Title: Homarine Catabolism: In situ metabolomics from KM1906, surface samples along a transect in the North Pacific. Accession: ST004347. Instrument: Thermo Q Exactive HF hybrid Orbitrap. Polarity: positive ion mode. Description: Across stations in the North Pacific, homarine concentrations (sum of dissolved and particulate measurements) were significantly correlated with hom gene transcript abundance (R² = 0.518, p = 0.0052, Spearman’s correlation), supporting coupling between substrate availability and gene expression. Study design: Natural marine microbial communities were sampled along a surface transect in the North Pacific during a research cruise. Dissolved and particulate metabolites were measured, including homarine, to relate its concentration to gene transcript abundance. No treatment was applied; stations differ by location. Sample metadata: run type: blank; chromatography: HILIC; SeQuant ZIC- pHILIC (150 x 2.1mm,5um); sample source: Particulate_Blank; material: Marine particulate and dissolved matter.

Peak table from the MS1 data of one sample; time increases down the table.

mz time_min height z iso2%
339.265 20.62 4.3e4 - -
626.911 20.62 4.2e4 - -
711.882 20.62 4.1e4 - -
650.885 20.62 3.0e4 - -
310.988 20.62 2.5e4 - -
501.950 20.64 3.5e4 - -
181.122 20.64 3.3e4 - -
183.994 20.64 3.3e4 - -
145.986 20.64 2.6e4 - -
178.986 20.64 2.6e4 - -
104.050 20.65 3.2e4 - -
139.988 20.65 2.7e4 - -
196.961 20.67 3.6e4 - -
167.107 20.67 3.2e4 - -
153.091 20.68 3.9e4 - -
394.007 20.68 3.9e4 - -
102.034 20.68 3.7e4 - -
121.966 20.68 3.6e4 - -
144.139 20.68 3.3e4 - -
188.128 20.68 2.7e4 - -
140.067 20.70 4.4e4 - -
152.036 20.70 2.8e4 - -
137.056 20.70 2.7e4 - -
110.060 20.71 3.2e4 - -
211.097 20.71 2.9e4 - -
135.102 20.73 4.1e4 - -
227.238 20.73 4.0e4 - -
171.138 20.73 3.5e4 - -
355.935 20.74 2.9e4 - -
353.981 20.76 2.6e4 - -
525.895 20.77 4.2e4 - -
627.912 20.77 2.9e4 - -
140.998 20.77 2.6e4 - -
198.185 20.77 2.6e4 - -
167.061 20.79 3.2e4 - -
316.000 20.79 3.1e4 - -
604.896 20.80 4.0e4 - -
159.065 20.80 3.8e4 - -
171.102 20.80 3.8e4 - -
307.956 20.80 3.7e4 - -
123.396 20.80 3.0e4 - -
105.074 20.80 2.7e4 - -
100.113 20.82 8.8e4 - -
159.022 20.82 8.2e4 - -
77.039 20.82 7.5e4 - -
70.041 20.82 4.0e4 - -
190.957 20.82 3.4e4 - -
103.956 20.82 3.2e4 - -
95.061 20.83 8.0e4 - -
96.045 20.83 7.7e4 - -
96.056 20.83 6.7e4 - -
85.077 20.83 6.7e4 - -
101.071 20.83 6.2e4 - -
227.236 20.83 4.5e4 - -
183.078 20.83 4.3e4 - -
103.087 20.83 3.8e4 - -
182.025 20.83 3.4e4 - -
108.045 20.83 3.1e4 - -
128.019 20.83 3.0e4 - -
111.067 20.83 3.0e4 - -
85.052 20.85 6.6e4 - -
87.056 20.85 3.4e4 - -
74.061 20.86 1.1e5 - -
216.096 20.86 1.0e5 - -
69.045 20.86 5.3e4 - -
155.107 20.86 3.0e4 - -
111.040 20.86 3.0e4 - -
295.978 20.86 2.7e4 - -
142.061 20.86 2.6e4 - -
190.050 20.88 4.1e4 - -
628.909 20.88 3.9e4 - -
87.092 20.88 2.8e4 - -
91.051 20.88 2.6e4 - -
120.033 20.89 8.4e4 - -
83.039 20.89 4.1e4 - -
260.151 20.89 2.7e4 - -
125.071 20.91 1.0e5 - -
309.992 20.91 3.2e4 - -
122.097 20.91 3.2e4 - -
455.962 20.92 4.5e4 - -
122.072 20.92 3.8e4 - -
178.986 20.92 3.1e4 - -
251.985 20.92 2.8e4 - -
73.077 20.92 2.7e4 - -
219.990 20.94 4.1e4 - -
97.065 20.94 3.5e4 - -
141.091 20.94 3.0e4 - -
215.164 20.94 2.8e4 - -
164.137 20.94 2.5e4 - -
97.040 20.95 6.8e4 - -
122.060 20.95 2.8e4 - -
480.941 20.95 2.8e4 - -
228.232 20.97 3.8e4 - -
132.966 20.97 3.2e4 - -
290.269 20.97 2.9e4 - -
202.040 20.97 2.8e4 - -
123.010 20.97 2.5e4 - -
280.999 20.98 3.3e4 - -
606.895 20.98 3.1e4 - -
202.005 20.98 2.5e4 - -
77.039 21.00 6.4e4 - -
648.886 21.00 4.8e4 - -
167.107 21.00 4.0e4 - -
188.128 21.00 3.2e4 - -
181.123 21.01 4.0e4 - -
371.992 21.01 3.2e4 - -
257.933 21.01 3.0e4 - -
84.064 21.03 3.7e4 - -
241.155 21.03 3.4e4 - -
112.076 21.03 2.8e4 - -
605.893 21.04 4.5e4 - -
501.950 21.04 3.0e4 - -
582.921 21.04 3.0e4 - -
262.050 21.06 4.6e4 - -
525.896 21.06 3.8e4 - -
285.975 21.06 3.7e4 - -
409.937 21.06 3.0e4 - -
190.957 21.06 2.9e4 - -
199.053 21.06 2.9e4 - -
95.546 21.07 5.1e4 - -
140.017 21.07 2.7e4 - -
143.003 21.09 3.8e4 - -
155.107 21.09 3.4e4 - -
229.199 21.09 3.3e4 - -
310.989 21.10 3.0e4 - -
103.087 21.12 3.5e4 - -
372.989 21.12 3.3e4 - -
211.097 21.12 3.1e4 - -
171.138 21.12 2.8e4 - -
122.097 21.12 2.7e4 - -
279.002 21.13 3.6e4 - -
87.056 21.13 3.0e4 - -
336.327 21.13 2.7e4 - -
89.060 21.13 2.7e4 - -
83.038 21.15 8.7e4 - -
77.039 21.15 5.8e4 - -
126.067 21.15 3.9e4 - -
153.033 21.15 3.1e4 - -
180.073 21.15 2.8e4 - -
85.077 21.16 5.1e4 - -
161.013 21.18 3.9e4 - -
141.114 21.18 3.8e4 - -
132.966 21.18 3.1e4 - -
628.909 21.18 3.0e4 - -
181.994 21.18 2.6e4 - -
353.982 21.20 3.7e4 - -
302.998 21.20 3.4e4 - -
112.087 21.20 3.4e4 - -
171.102 21.20 2.9e4 - -
183.102 21.20 2.6e4 - -
139.123 21.21 4.9e4 - -
101.060 21.21 3.9e4 - -
140.017 21.21 3.8e4 - -
603.895 21.23 5.0e4 - -
524.897 21.23 3.4e4 - -
128.019 21.23 3.3e4 - -
299.258 21.24 2.6e4 - -
227.232 21.26 4.6e4 - -
199.053 21.26 3.2e4 - -
713.879 21.26 2.8e4 - -
73.077 21.27 5.9e4 - -
183.036 21.27 3.8e4 - -
330.965 21.27 3.1e4 - -
224.988 21.27 2.8e4 - -
87.092 21.27 2.8e4 - -
77.039 21.29 7.0e4 - -
216.969 21.29 2.6e4 - -
157.028 21.29 2.5e4 - -
91.543 21.30 9.0e4 - -
329.965 21.30 6.7e4 - -
161.096 21.30 4.5e4 - -
74.061 21.32 1.2e5 - -
604.896 21.32 3.8e4 - -
650.888 21.32 3.2e4 - -
215.164 21.32 3.0e4 - -
280.999 21.32 2.9e4 - -
114.956 21.32 2.8e4 - -
211.097 21.32 2.6e4 - -
183.033 21.33 3.7e4 - -
104.050 21.33 3.3e4 - -
354.978 21.35 3.3e4 - -
480.940 21.35 3.0e4 - -
310.988 21.35 2.7e4 - -
733.855 21.35 2.5e4 - -
105.045 21.36 4.1e4 - -
125.096 21.36 2.5e4 - -
524.898 21.38 3.4e4 - -
711.883 21.38 2.9e4 - -
627.912 21.39 3.0e4 - -
77.039 21.42 7.0e4 - -
183.994 21.42 3.3e4 - -
626.911 21.42 2.8e4 - -
145.986 21.42 2.5e4 - -
88.051 21.44 4.2e4 - -
202.040 21.44 3.7e4 - -
289.001 21.44 2.7e4 - -
126.021 21.44 2.6e4 - -
279.002 21.45 3.8e4 - -
138.066 21.45 2.6e4 - -
251.985 21.45 2.6e4 - -
141.091 21.47 4.0e4 - -
584.919 21.47 2.5e4 - -
118.986 21.48 3.2e4 - -
130.061 21.48 2.9e4 - -
135.102 21.50 3.8e4 - -
83.039 21.50 3.5e4 - -
153.091 21.50 3.3e4 - -
110.060 21.50 3.0e4 - -
115.123 21.50 3.0e4 - -
202.005 21.50 2.9e4 - -
371.992 21.50 2.8e4 - -
183.034 21.51 4.2e4 - -
455.962 21.51 3.8e4 - -
157.134 21.51 2.8e4 - -
504.914 21.51 2.7e4 - -
355.934 21.51 2.5e4 - -
120.033 21.53 8.6e4 - -
243.032 21.53 3.0e4 - -
65.012 21.53 2.6e4 - -
161.041 21.54 3.9e4 - -
62.983 21.54 2.8e4 - -
85.077 21.56 8.5e4 - -
100.040 21.56 4.3e4 - -
122.072 21.56 3.8e4 - -
343.154 21.56 3.3e4 - -
103.551 21.56 2.7e4 - -
142.123 21.56 2.6e4 - -
182.027 21.57 3.8e4 - -
91.051 21.57 2.9e4 - -
225.984 21.59 3.1e4 - -
241.155 21.59 2.9e4 - -
115.012 21.59 2.6e4 - -
106.038 21.60 3.9e4 - -
117.989 21.60 3.2e4 - -
279.002 21.60 3.2e4 - -
101.060 21.60 2.9e4 - -
115.076 21.63 3.0e4 - -
153.077 21.63 2.6e4 - -
228.020 21.65 4.4e4 - -
118.123 21.66 4.4e4 - -
77.039 21.68 6.7e4 - -
339.265 21.68 3.6e4 - -
480.941 21.68 3.3e4 - -
372.989 21.68 3.0e4 - -
137.056 21.69 4.8e4 - -
122.687 21.69 3.6e4 - -
211.097 21.69 3.4e4 - -
290.269 21.69 2.8e4 - -
353.982 21.71 3.5e4 - -
85.077 21.71 3.2e4 - -
70.041 21.71 3.2e4 - -
350.017 21.72 4.5e4 - -
111.067 21.72 3.4e4 - -
626.910 21.72 2.9e4 - -
67.042 21.72 2.5e4 - -
77.039 21.74 6.2e4 - -
712.880 21.74 4.3e4 - -
628.909 21.74 3.0e4 - -
89.108 21.74 2.5e4 - -
155.107 21.75 3.0e4 - -
108.045 21.75 2.7e4 - -
157.134 21.75 2.5e4 - -
114.956 21.77 3.4e4 - -
201.021 21.77 2.7e4 - -
60.058 21.78 4.5e4 - -
144.139 21.78 3.5e4 - -
115.123 21.78 3.3e4 - -
140.021 21.78 3.2e4 - -
126.067 21.80 3.9e4 - -
455.962 21.80 3.5e4 - -
213.078 21.80 2.8e4 - -
156.138 21.81 4.7e4 - -
182.027 21.81 3.3e4 - -
98.985 21.81 2.8e4 - -
188.128 21.84 2.9e4 - -
290.269 21.84 2.9e4 - -
252.144 21.84 2.7e4 - -
60.058 21.86 4.8e4 - -
143.003 21.86 2.6e4 - -
105.075 21.87 2.5e4 - -
343.154 21.89 2.9e4 - -
60.058 21.90 4.8e4 - -
260.151 21.90 3.4e4 - -
183.035 21.90 3.2e4 - -
132.966 21.90 2.8e4 - -
87.092 21.92 3.7e4 - -
155.107 21.92 2.7e4 - -
